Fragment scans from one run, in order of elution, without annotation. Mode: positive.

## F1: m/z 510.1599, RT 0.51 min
above 33% of base peak: 120.0807 166.0866
8-33%: 167.0894 153.0184
below 8%: 149.0619 121.0824 131.0490 150.0652 166.0431 139.0392

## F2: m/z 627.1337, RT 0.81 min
above 33% of base peak: 624.0322
8-33%: 139.0389 625.0341 623.0357
below 8%: 542.0118 140.0430 163.0377 151.0417 477.9956 289.0710

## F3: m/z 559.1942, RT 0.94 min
above 33% of base peak: 188.0710
8-33%: 205.0976 189.0728 146.0594
below 8%: 206.1002 144.0808 159.0919 163.0393 132.0807 118.0661

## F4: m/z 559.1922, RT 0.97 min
above 33% of base peak: 188.0709
8-33%: 205.0978 146.0599 189.0749
below 8%: 159.0939 206.1001 163.0374 144.0816

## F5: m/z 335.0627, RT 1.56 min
above 33% of base peak: 147.0443
8-33%: 153.0184 119.0497
below 8%: 181.0505 163.0396 91.0558 151.0423 153.0514

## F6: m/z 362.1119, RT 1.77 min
above 33% of base peak: 131.0488
8-33%: 163.0763 103.0543 132.0531 219.0184 201.0088
below 8%: 237.0306 164.0816 145.0504

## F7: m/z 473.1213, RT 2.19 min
above 33% of base peak: 297.0498 315.0605 279.0397 84.9606
8-33%: 163.0387 195.0882 298.0544 316.0650
below 8%: 280.0443 295.0419

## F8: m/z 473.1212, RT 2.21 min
above 33% of base peak: 297.0508 315.0615 279.0395 84.9603
8-33%: 163.0392 195.0867 298.0580
below 8%: 301.0723 316.0646 411.0595

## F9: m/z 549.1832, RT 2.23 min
above 33% of base peak: 195.0880
8-33%: 163.0391 196.0898
below 8%: 138.0667 164.0428 197.0939

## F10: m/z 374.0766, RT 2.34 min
above 33% of base peak: 163.0391
8-33%: 135.0451 164.0412 145.0274 273.0263 255.0179 117.0342 218.9970 213.0054 249.0252

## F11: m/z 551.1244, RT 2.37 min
above 33% of base peak: 195.0883 163.0399
8-33%: 196.0905 164.0430
below 8%: 429.0704 145.0278 138.0665 411.0648 197.0915 375.0366

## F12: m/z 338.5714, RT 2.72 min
above 33% of base peak: 147.0443
8-33%: 119.0481 148.0485
below 8%: 139.0425 91.0536

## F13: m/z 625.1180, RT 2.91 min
above 33% of base peak: 622.0281
8-33%: 623.0314 540.0052
below 8%: 477.9887 558.0145 139.0380 393.9682 475.9952 455.9867 415.9739

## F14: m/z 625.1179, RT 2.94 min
above 33% of base peak: 622.0289
8-33%: 623.0320 540.0052
below 8%: 139.0390 477.9890 558.0168 277.0338 475.9931 455.9858 393.9697

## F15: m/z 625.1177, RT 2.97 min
above 33% of base peak: 622.0285
8-33%: 623.0311 540.0059
below 8%: 477.9896 558.0153 139.0388 475.9954 393.9702 413.9783 277.0338

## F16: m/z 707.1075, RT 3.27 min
above 33% of base peak: 139.0386 289.0726
8-33%: 363.0414 497.0399 345.0280 140.0430 153.0187 515.0495 327.0154 163.0401

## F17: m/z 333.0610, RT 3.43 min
above 33% of base peak: 153.0192 163.0401
8-33%: 181.0482
below 8%: 151.0408 295.1078 153.0529 139.0372 135.0450

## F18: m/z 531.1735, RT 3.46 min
above 33% of base peak: 311.1140
8-33%: 312.1163 191.0345 357.1199
below 8%: 531.1733 153.0194 139.0410 254.0939 339.1043 329.0697

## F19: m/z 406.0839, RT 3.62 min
above 33% of base peak: 303.0497
8-33%: 377.0190 304.0515 359.0099 395.0215 219.0154
below 8%: 237.0272 201.0077 153.0225 185.0105

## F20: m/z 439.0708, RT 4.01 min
above 33% of base peak: 153.0184
8-33%: 139.0404 123.0437 289.0362 297.0213 154.0210 184.0739 272.0660
below 8%: 289.0733 169.1364

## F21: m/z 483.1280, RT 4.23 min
above 33% of base peak: 139.0395
8-33%: 289.0670 140.0424 177.0564
below 8%: 145.0286 151.0426 153.0153 178.0555 163.0411 290.0777

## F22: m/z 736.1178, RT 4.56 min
above 33% of base peak: 139.0385 147.0444
8-33%: 601.0945 603.0833 287.0580 153.0181 617.0556 140.0427 621.0898 483.0613

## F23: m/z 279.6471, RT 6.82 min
above 33% of base peak: 184.0730 136.9308
8-33%: 104.1090 124.9996 162.9473 198.9689 112.9923 180.9601 154.9434 130.9985

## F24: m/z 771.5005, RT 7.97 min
above 33% of base peak: 609.4500 610.4557
8-33%: 611.4579 592.4495 517.4106
below 8%: 591.4382 157.1015 612.4670 535.4142 175.1427

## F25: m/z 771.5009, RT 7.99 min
above 33% of base peak: 609.4496 610.4548
8-33%: 771.5078 611.4606 591.4411
below 8%: 195.0052 518.4024 337.2546 241.1873 592.4490

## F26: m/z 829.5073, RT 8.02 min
above 33% of base peak: 829.5042
8-33%: 535.2848
below 8%: 184.0741 536.2947 313.2732 827.4868 335.2624

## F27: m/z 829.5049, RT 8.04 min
above 33% of base peak: 829.5066
8-33%: 535.2910
below 8%: 184.0698 575.5008 771.4589 335.2595 536.2866 827.4855

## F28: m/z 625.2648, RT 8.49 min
above 33% of base peak: 622.0291
8-33%: 623.0310 540.0062
below 8%: 625.2663 477.9882 558.0152 393.9695 475.9940 538.2584 565.2430

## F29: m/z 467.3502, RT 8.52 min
above 33% of base peak: 467.3489 466.5349
8-33%: 467.5399

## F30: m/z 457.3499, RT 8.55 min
above 33% of base peak: 457.3505
8-33%: 139.0383
below 8%: 261.1325

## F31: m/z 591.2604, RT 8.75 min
above 33% of base peak: 591.2603
8-33%: 533.2554 531.2394
below 8%: 532.2462 534.2551 487.2490 589.2439 461.2311 474.2405 473.2354

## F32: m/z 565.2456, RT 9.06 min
above 33% of base peak: 565.2444
8-33%: 521.2542 503.2436 537.2516 420.2302 504.2462
below 8%: 522.2590 492.2182 493.2564 477.2641

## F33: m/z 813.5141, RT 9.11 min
above 33% of base peak: 813.5118
8-33%: 184.0732
below 8%: 535.2857 519.2875 536.2783

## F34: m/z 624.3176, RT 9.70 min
above 33% of base peak: 621.3073 622.3103 622.0280
8-33%: 561.2863 562.2885
below 8%: 540.0049 593.2773 461.2331 563.2929 533.2556

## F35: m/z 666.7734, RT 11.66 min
above 33% of base peak: 666.7704
below 8%: 651.7696 652.1105 423.2665

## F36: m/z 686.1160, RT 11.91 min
above 33% of base peak: 686.1180
8-33%: 670.7800 683.4427
below 8%: 671.1207 158.9628 226.9540 409.2691

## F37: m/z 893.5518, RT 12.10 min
above 33% of base peak: 539.2420 893.5516
8-33%: 540.2429 615.2592 616.2605 541.2527
below 8%: 614.2493 615.1893 583.2078 538.2311

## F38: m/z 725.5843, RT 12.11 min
above 33% of base peak: 725.5846 317.2092
8-33%: 318.2092 685.4344
below 8%: 661.5406 705.7952 317.1469 706.1411

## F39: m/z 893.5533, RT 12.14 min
above 33% of base peak: 539.2422 540.2443 893.5544
8-33%: 615.2562 616.2573
below 8%: 541.2440 583.2314 614.2537 617.2659 538.2354

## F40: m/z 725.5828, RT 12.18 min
above 33% of base peak: 725.5828 317.2086
8-33%: 318.2111 661.5343
below 8%: 662.5440 685.4317 686.4433 706.1332 319.2028

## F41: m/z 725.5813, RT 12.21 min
above 33% of base peak: 725.5808 317.2076
8-33%: 318.2128 661.5359
below 8%: 662.5359 319.2136 685.4371 439.3800 461.3606

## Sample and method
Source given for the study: food metagenome
Mass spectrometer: maXis
Study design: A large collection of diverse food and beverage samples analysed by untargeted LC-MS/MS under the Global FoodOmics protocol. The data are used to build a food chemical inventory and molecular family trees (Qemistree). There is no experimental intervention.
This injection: method: dilution 5x; material: High Mountain Nilgiri
Title: GFOP - subsets - Qemistree
